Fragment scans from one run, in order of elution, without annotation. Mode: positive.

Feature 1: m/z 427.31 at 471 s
#MZ,Abund
427.30,100
226.95,39
158.96,21
424.27,9
424.77,8
425.28,8
361.27,5
425.20,5
338.27,5
135.12,5

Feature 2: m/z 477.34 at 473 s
#MZ,Abund
477.33,100
475.31,51
474.80,17
474.30,16
228.23,10
409.33,9
268.96,7
248.17,6
406.29,6
353.21,6

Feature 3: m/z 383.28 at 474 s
#MZ,Abund
383.28,100
381.29,19
57.89,12
197.19,9
336.75,8
366.38,8
280.30,8
161.13,8
111.08,7
121.10,7

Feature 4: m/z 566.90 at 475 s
#MZ,Abund
226.95,100
362.92,67
430.91,59
158.96,38
294.94,22
498.90,21
563.85,14
227.95,11
268.08,10
87.51,10

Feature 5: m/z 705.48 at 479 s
#MZ,Abund
705.47,100
302.22,18
672.42,16
226.95,16
430.92,15
573.16,10
301.21,10
573.36,9
703.43,8
437.19,8

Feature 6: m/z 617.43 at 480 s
#MZ,Abund
617.42,100
461.34,20
158.97,20
549.33,12
479.36,11
169.19,10
466.53,10
522.36,9
462.34,9
548.37,9

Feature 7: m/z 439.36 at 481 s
#MZ,Abund
439.36,100
135.12,14
217.16,9
301.21,7
313.26,7
421.34,7
133.10,6
109.10,6
373.27,6
161.13,6

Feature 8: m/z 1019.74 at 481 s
#MZ,Abund
461.34,100
521.36,91
522.36,46
462.34,40
479.35,17
522.60,17
523.36,12
1019.73,8
226.95,8
480.36,7

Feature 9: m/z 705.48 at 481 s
#MZ,Abund
705.47,100
226.95,25
479.35,19
702.46,16
430.91,15
362.92,14
702.42,13
399.21,9
608.40,9
301.22,9

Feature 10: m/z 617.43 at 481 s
#MZ,Abund
617.42,100
461.34,22
397.53,10
538.89,9
577.29,9
270.32,9
263.15,8
278.18,8
571.41,8
613.90,8

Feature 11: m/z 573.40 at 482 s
#MZ,Abund
573.39,100
301.21,19
437.18,18
569.85,15
570.35,12
226.95,9
283.27,8
570.85,8
252.18,8
510.33,8

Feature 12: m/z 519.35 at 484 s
#MZ,Abund
519.34,100
516.40,23
270.31,15
461.34,14
517.37,11
276.08,10
516.51,9
479.35,8
478.34,7
477.34,7

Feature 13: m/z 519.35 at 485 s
#MZ,Abund
519.34,100
516.40,21
270.31,13
517.39,8
437.34,6
461.34,6
517.31,5
516.51,5
268.30,5
477.34,5

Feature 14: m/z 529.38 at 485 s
#MZ,Abund
529.37,100
226.95,13
526.83,11
526.33,10
529.28,8
439.88,7
384.37,7
496.32,6
529.15,6
186.35,6

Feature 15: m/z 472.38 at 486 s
#MZ,Abund
472.37,100
472.50,45
469.44,44
159.12,40
215.18,39
147.12,37
472.56,36
106.08,33
229.15,33
472.32,33

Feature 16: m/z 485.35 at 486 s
#MZ,Abund
485.35,100
482.31,11
482.53,9
485.29,7
236.26,7
311.18,6
482.82,6
482.85,6
135.12,5
218.96,5

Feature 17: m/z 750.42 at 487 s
#MZ,Abund
709.38,100
711.38,41
710.38,37
750.51,22
712.37,16
747.47,15
747.85,12
495.57,12
678.47,12
385.23,12

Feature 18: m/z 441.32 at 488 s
#MZ,Abund
441.32,100
439.37,28
133.10,9
129.07,8
406.22,8
243.18,8
135.12,7
273.26,7
143.09,7
161.13,7

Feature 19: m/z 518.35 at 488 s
#MZ,Abund
518.34,100
479.27,84
515.39,53
516.51,33
516.40,30
270.32,27
480.27,21
479.81,20
479.35,19
518.57,19

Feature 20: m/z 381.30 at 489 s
#MZ,Abund
381.30,100
109.10,9
193.36,7
239.23,6
100.08,6
317.36,6
379.23,6
158.96,5
279.18,5
313.25,5

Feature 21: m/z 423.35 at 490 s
#MZ,Abund
423.34,100
421.23,6
161.13,6
199.15,6
385.17,5
217.19,4
420.34,4
149.03,4
163.15,3
392.65,3

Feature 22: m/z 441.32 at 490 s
#MZ,Abund
441.32,100
226.95,14
439.35,11
121.10,11
239.28,10
299.22,9
135.12,9
396.98,9
145.10,8
221.09,8

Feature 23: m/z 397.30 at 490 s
#MZ,Abund
397.29,100
109.10,8
98.06,7
226.96,7
286.33,7
397.22,7
365.33,6
394.31,6
397.01,6
394.44,6

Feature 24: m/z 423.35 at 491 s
#MZ,Abund
423.34,100
421.23,25
187.15,10
281.23,9
90.39,8
423.29,8
383.01,8
329.21,8
385.22,7
184.89,7

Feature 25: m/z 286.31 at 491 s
#MZ,Abund
286.31,100
284.30,26
284.33,9
109.11,6
249.08,4
261.15,4
227.13,4
242.13,4
276.85,3
284.20,3

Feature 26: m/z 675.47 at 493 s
#MZ,Abund
675.47,100
320.86,15
672.50,13
542.38,12
404.91,10
90.98,9
456.84,9
474.10,9
675.56,9
250.01,9

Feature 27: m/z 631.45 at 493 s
#MZ,Abund
631.44,100
226.95,67
362.92,33
430.91,24
158.96,20
628.91,19
294.94,15
498.90,13
256.26,10
184.89,10

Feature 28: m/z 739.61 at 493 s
#MZ,Abund
381.30,100
226.96,20
382.30,20
739.46,13
737.51,12
738.03,12
381.10,11
736.48,11
310.20,10
474.39,10

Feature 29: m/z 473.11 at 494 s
#MZ,Abund
471.10,100
473.10,84
471.33,70
471.36,22
473.40,17
116.05,15
172.12,14
226.96,11
473.34,10
395.16,9

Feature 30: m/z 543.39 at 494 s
#MZ,Abund
543.38,100
517.85,11
540.35,10
305.14,10
226.95,10
263.15,9
193.01,8
539.67,8
448.72,8
216.88,8

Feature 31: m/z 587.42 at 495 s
#MZ,Abund
587.41,100
226.95,8
519.27,6
258.04,5
585.40,5
249.91,5
315.04,5
158.03,5
522.36,5
184.89,5

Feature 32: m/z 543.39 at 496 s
#MZ,Abund
543.38,100
541.34,16
305.13,12
193.01,11
540.85,10
497.38,9
200.95,9
193.12,9
543.57,8
200.86,8

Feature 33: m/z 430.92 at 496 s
#MZ,Abund
226.95,100
158.96,16
431.29,12
294.94,10
184.88,8
429.32,7
227.96,7
362.92,6
428.34,6
429.26,6

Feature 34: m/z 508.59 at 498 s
#MZ,Abund
508.58,100
226.95,4
440.15,3
506.34,3
475.31,3
371.16,3
419.56,3
127.12,3
508.31,2
109.10,2

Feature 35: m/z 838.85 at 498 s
#MZ,Abund
226.95,100
566.89,31
634.87,31
430.91,26
294.95,25
703.89,14
362.94,14
702.87,14
381.30,12
703.85,11

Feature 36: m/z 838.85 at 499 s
#MZ,Abund
226.95,100
566.89,55
702.86,27
430.91,25
523.60,16
158.96,16
227.95,15
294.93,15
498.90,15
770.85,12

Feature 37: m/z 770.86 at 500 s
#MZ,Abund
226.95,100
566.89,33
498.90,27
158.96,26
430.91,26
634.87,22
362.93,21
364.95,11
407.37,10
767.78,9

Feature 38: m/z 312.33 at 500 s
#MZ,Abund
312.33,100
310.31,9
50.37,7
131.09,6
304.09,6
174.94,5
272.27,5
142.94,5
226.95,4

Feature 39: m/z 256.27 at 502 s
#MZ,Abund
256.26,100
254.16,6
217.47,4
224.12,4
213.05,4
166.19,3
227.43,3
243.02,3
256.39,3
231.06,3

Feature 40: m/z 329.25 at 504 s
#MZ,Abund
329.24,100
326.34,13
327.35,13
256.26,12
193.09,10
261.13,8
286.31,7
254.25,7
222.39,6
229.13,6

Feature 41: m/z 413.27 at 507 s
#MZ,Abund
413.27,100
158.96,13
410.48,13
413.32,11
365.46,8
301.14,8
373.21,6
46.98,6
411.30,5
226.95,5

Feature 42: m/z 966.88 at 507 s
#MZ,Abund
495.30,100
494.57,82
496.30,55
495.57,27
496.57,10
226.95,8
497.30,7
966.86,5
227.95,4
153.09,4

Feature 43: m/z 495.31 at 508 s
#MZ,Abund
495.30,100
495.57,24
226.95,3
158.96,1
362.93,1
270.32,1
242.29,1

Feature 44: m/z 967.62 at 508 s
#MZ,Abund
494.57,100
495.30,83
495.56,41
496.30,38
967.61,20
226.95,13
496.57,10
498.90,10
497.31,7
320.87,6

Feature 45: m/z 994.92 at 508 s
#MZ,Abund
522.59,100
523.60,42
524.61,17
242.93,11
430.91,9
226.95,9
362.93,8
477.06,7
353.28,6
520.64,5

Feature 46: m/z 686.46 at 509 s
#MZ,Abund
686.45,100
226.95,23
650.91,11
578.86,11
683.43,10
336.92,10
362.92,10
421.23,10
430.91,10
294.94,9

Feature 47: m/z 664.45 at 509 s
#MZ,Abund
664.44,100
362.93,28
226.95,27
430.92,25
498.91,21
158.97,20
662.46,16
225.89,11
388.32,10
495.94,10

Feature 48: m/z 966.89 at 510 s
#MZ,Abund
494.56,100
495.57,38
226.95,30
495.29,24
430.91,21
496.29,16
362.93,13
867.78,12
200.95,10
566.89,9

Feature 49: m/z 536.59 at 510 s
#MZ,Abund
495.30,100
496.30,37
536.58,26
534.55,7
497.30,5
230.94,5
284.29,4
285.33,4
533.36,4
533.44,4

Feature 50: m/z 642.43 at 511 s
#MZ,Abund
642.42,100
640.44,14
226.95,13
276.15,12
642.20,12
507.17,10
642.32,10
183.15,10
395.30,9
370.82,9

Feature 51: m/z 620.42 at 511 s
#MZ,Abund
620.41,100
146.12,32
226.95,13
522.60,12
320.29,11
617.44,9
610.73,9
618.47,9
618.42,8
618.91,6

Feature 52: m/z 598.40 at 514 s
#MZ,Abund
598.40,100
362.93,68
226.95,60
294.94,22
430.92,20
158.96,18
200.95,15
394.91,14
587.91,14
598.71,14

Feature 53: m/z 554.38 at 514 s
#MZ,Abund
554.37,100
554.68,6
552.39,6
419.26,5
420.89,5
430.92,5
552.63,5
472.89,5
298.92,4
352.79,4

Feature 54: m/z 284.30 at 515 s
#MZ,Abund
284.30,100
266.29,1
267.29,1
116.97,1
218.05,1
274.28,1
221.14,1
242.99,1

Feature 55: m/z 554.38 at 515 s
#MZ,Abund
554.37,100
552.66,7
232.12,6
551.52,6
335.28,6
543.87,6
226.94,6
265.20,6
464.53,6
551.88,5

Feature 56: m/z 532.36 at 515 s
#MZ,Abund
532.36,100
226.95,17
529.41,10
430.91,8
530.55,8
529.57,7
532.54,6
495.30,5
429.48,5
529.88,5

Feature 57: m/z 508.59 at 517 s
#MZ,Abund
508.58,100
226.95,8
270.31,5
302.18,4
412.78,4
243.28,3
338.20,3
372.17,3
252.88,3
465.83,3

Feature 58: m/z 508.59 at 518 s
#MZ,Abund
508.58,100
226.95,5
475.31,5
256.30,4
284.33,4
508.37,4
389.84,4
505.78,3
489.82,3
472.89,3

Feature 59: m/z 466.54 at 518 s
#MZ,Abund
466.53,100
466.82,16
466.32,13
226.95,8
466.43,6
67.00,5
437.25,5
240.06,5
326.87,5
430.92,4

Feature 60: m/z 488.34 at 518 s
#MZ,Abund
488.33,100
486.51,12
486.34,12
200.97,12
267.08,9
226.95,8
302.82,8
363.93,8
421.06,8
432.30,8

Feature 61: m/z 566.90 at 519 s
#MZ,Abund
362.93,100
226.95,75
430.91,51
158.96,31
294.94,22
505.37,17
506.37,16
565.39,15
227.96,12
431.91,9

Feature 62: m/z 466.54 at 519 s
#MZ,Abund
466.53,100
466.32,70
466.82,23
226.95,21
128.95,10
182.10,8
271.15,7
106.07,7
158.97,7
253.88,6

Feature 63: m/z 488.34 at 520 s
#MZ,Abund
488.33,100
375.21,21
486.50,20
319.14,16
485.80,15
226.96,14
148.02,13
252.88,12
485.35,12
422.92,12

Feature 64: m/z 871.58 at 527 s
#MZ,Abund
593.27,100
226.95,45
158.96,44
871.57,26
362.92,24
592.26,24
430.91,17
566.89,17
535.27,16
594.28,16

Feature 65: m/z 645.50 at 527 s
#MZ,Abund
645.49,100
226.95,15
362.93,14
255.20,12
179.12,11
642.92,11
534.84,10
576.89,10
252.88,9
612.45,9

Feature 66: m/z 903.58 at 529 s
#MZ,Abund
226.95,100
362.92,31
770.84,29
158.96,22
903.56,16
634.87,16
430.91,15
575.26,13
661.30,12
566.88,12

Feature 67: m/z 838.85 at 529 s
#MZ,Abund
226.95,100
566.89,76
702.86,66
158.96,53
430.91,44
362.93,43
498.90,42
634.88,32
227.96,23
770.85,19

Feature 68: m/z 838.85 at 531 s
#MZ,Abund
226.95,100
702.86,53
566.89,34
294.94,30
634.88,21
430.92,19
770.85,16
703.87,16
567.88,15
498.91,14

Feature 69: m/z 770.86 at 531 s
#MZ,Abund
226.95,100
158.96,38
634.88,36
566.89,36
498.90,33
430.92,26
227.96,14
768.49,14
294.94,13
362.93,13

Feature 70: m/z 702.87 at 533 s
#MZ,Abund
430.91,100
226.95,73
362.93,34
158.97,23
566.88,20
498.91,15
573.91,9
679.78,9
666.41,9
432.91,8

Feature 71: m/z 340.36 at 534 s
#MZ,Abund
340.36,100
184.89,10
240.23,8
284.30,8
340.40,7
286.31,7
340.11,7
100.07,7
340.20,6
298.31,6

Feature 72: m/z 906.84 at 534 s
#MZ,Abund
226.95,100
634.87,61
362.92,42
158.96,35
702.86,30
566.89,25
903.56,23
770.85,22
771.86,16
227.95,16

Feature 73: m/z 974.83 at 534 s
#MZ,Abund
226.95,100
702.86,39
430.91,33
294.93,32
362.93,26
906.85,19
158.96,18
634.87,18
838.83,18
441.30,13

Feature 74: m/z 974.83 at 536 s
#MZ,Abund
226.95,100
702.86,38
838.84,26
362.93,24
430.92,20
294.94,20
566.90,15
158.96,15
227.96,12
685.65,12

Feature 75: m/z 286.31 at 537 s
#MZ,Abund
284.29,100
286.31,89
284.33,10
284.26,6
286.49,6
125.13,6
269.29,5
150.93,5
267.20,5
109.10,5

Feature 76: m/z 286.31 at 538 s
#MZ,Abund
286.31,100
284.29,53
200.54,4
97.10,3
273.72,3
269.29,3
257.12,3
155.09,3
282.22,3
159.13,2

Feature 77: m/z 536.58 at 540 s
#MZ,Abund
536.58,100
469.36,18
536.43,17
284.29,17
230.93,15
226.95,15
470.37,12
497.27,11
255.15,9
402.75,9

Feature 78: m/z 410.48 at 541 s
#MZ,Abund
410.47,100
371.16,10
410.27,10
335.33,9
407.36,8
272.97,7
177.29,7
314.29,7
277.17,6
144.93,6

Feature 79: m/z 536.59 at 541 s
#MZ,Abund
536.58,100
469.37,18
226.95,17
284.29,15
478.53,13
285.30,11
534.56,11
263.21,10
54.43,9
106.08,8

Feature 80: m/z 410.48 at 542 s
#MZ,Abund
410.47,100
407.71,5
334.31,4
343.21,4
76.97,4
228.96,4
390.84,4
140.96,4
226.96,4
284.29,4

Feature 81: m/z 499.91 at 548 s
#MZ,Abund
226.95,100
362.92,23
158.97,19
184.89,16
496.58,15
227.96,11
294.94,8
241.28,7
498.32,7
496.30,7

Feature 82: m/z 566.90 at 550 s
#MZ,Abund
226.95,100
362.93,89
430.91,60
158.96,26
294.94,23
227.96,16
431.93,11
363.93,10
564.63,10
566.61,8

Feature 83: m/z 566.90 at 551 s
#MZ,Abund
226.95,100
362.93,76
430.91,65
294.94,38
158.96,30
431.91,22
564.60,13
440.31,11
498.90,10
228.95,9

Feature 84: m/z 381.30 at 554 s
#MZ,Abund
342.22,100
343.22,19
315.21,18
245.13,16
381.30,12
344.22,9
259.15,8
107.97,8
243.94,7
217.12,6

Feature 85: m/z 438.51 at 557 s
#MZ,Abund
438.50,100
438.78,13
436.49,11
438.26,10
297.22,8
369.19,8
160.97,8
436.24,8
276.66,7
339.24,7

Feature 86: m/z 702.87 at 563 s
#MZ,Abund
226.95,100
430.91,68
158.96,30
362.92,29
498.90,16
566.89,14
634.87,13
431.91,10
431.04,9
434.89,8

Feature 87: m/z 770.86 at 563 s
#MZ,Abund
226.95,100
158.96,79
498.90,49
430.91,33
566.89,29
362.92,29
702.86,22
634.88,22
770.86,15
634.96,15

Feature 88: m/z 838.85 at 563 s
#MZ,Abund
226.95,100
566.89,33
430.92,28
362.92,28
634.88,24
702.87,23
158.96,19
498.90,16
294.94,14
567.88,12

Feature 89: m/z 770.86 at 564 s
#MZ,Abund
226.95,100
498.90,60
430.92,40
158.96,39
566.89,36
634.88,24
362.93,19
568.91,17
702.86,16
227.95,11

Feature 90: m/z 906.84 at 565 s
#MZ,Abund
226.95,100
362.92,46
770.86,42
634.87,41
566.89,33
430.92,28
498.90,28
903.55,19
158.96,18
702.87,15

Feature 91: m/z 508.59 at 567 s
#MZ,Abund
508.58,100
506.53,5
430.91,4
506.57,4
256.30,4
226.95,3
312.82,3
474.32,3
142.94,3
475.29,3

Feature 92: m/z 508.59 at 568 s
#MZ,Abund
508.58,100
270.31,3
226.95,3
506.51,3
242.93,3
257.31,3
506.55,2
228.27,2
268.30,2
362.94,2

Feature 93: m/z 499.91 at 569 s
#MZ,Abund
226.95,100
158.96,30
362.92,20
294.94,9
184.88,6
497.83,6
430.97,5
456.83,5
228.96,5
90.98,5

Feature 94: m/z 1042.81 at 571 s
#MZ,Abund
226.95,100
770.85,46
906.82,40
362.93,37
838.83,30
430.92,26
974.80,24
566.89,24
294.94,22
158.96,21

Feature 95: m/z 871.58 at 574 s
#MZ,Abund
226.95,100
566.89,32
593.27,31
871.57,27
430.92,21
594.28,18
362.93,15
868.55,11
594.39,10
461.39,10

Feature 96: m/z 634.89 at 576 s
#MZ,Abund
226.95,100
430.91,63
362.93,51
158.96,46
633.11,17
431.91,17
498.91,17
294.93,12
364.92,11
467.22,10

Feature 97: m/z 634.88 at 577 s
#MZ,Abund
226.95,100
362.92,74
158.96,67
430.91,44
633.11,18
363.93,13
431.91,11
227.95,11
498.90,10
566.88,9

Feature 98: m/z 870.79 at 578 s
#MZ,Abund
226.95,100
593.28,30
430.92,26
592.26,22
362.92,21
594.27,21
702.87,21
567.89,18
566.90,16
867.57,12

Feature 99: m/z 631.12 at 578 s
#MZ,Abund
226.95,100
362.93,57
498.90,49
430.91,40
158.97,21
628.38,17
363.93,14
598.90,13
294.93,13
61.54,10

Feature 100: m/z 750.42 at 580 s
#MZ,Abund
709.38,100
710.38,64
711.38,51
712.38,32
226.95,14
746.85,12
158.96,9
430.92,9
712.26,8
713.39,8

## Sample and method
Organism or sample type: Cyanobacteria
Mass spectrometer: maXis
Study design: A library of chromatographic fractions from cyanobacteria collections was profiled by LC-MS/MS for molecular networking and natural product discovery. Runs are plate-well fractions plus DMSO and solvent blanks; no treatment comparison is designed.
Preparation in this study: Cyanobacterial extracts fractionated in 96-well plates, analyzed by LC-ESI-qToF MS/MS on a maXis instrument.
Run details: method: LC-ESI-qToF MS/MS, maXis
Title: Cyanobacteria
MassIVE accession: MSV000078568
